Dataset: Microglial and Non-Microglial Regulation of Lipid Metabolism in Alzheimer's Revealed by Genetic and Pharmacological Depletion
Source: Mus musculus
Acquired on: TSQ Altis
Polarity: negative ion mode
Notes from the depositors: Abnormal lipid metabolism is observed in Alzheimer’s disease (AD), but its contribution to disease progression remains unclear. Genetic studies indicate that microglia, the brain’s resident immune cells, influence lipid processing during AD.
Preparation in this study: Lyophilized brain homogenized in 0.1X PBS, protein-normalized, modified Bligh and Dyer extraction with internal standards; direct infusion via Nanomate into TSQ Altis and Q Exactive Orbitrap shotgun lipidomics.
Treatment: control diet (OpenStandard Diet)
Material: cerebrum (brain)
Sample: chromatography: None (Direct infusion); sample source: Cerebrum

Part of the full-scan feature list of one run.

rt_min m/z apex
0.07 776.1 4.5e4
0.07 555.1 3.8e4
0.07 634.5 3.4e4
0.07 648.4 3.2e4
0.08 838.8 7.0e4
0.08 746.7 6.8e4
0.08 801.4 5.6e4
0.08 624.8 5.4e4
0.08 829.2 5.3e4
0.08 586.4 4.3e4
0.08 964.9 4.1e4
0.08 898.5 4.1e4
0.08 556.8 3.8e4
0.10 657.3 4.5e4
0.10 913.6 4.0e4
0.12 870.0 5.6e4
0.12 909.4 5.2e4
0.12 910.3 5.0e4
0.12 843.7 4.8e4
0.12 641.4 4.5e4
0.12 901.7 4.0e4
0.12 940.2 4.0e4
0.12 939.3 3.7e4
0.12 702.1 3.4e4
0.13 920.9 4.8e4
0.13 680.0 4.6e4
0.13 627.1 4.4e4
0.13 705.0 4.3e4
0.13 724.8 3.7e4
0.13 694.4 3.4e4
0.13 625.8 3.2e4
0.13 558.0 2.5e4
0.15 833.0 5.9e4
0.15 796.2 5.7e4
0.15 689.1 5.4e4
0.15 628.7 3.5e4
0.17 904.7 7.4e4
0.17 831.1 5.7e4
0.17 899.6 4.9e4
0.17 745.2 4.8e4
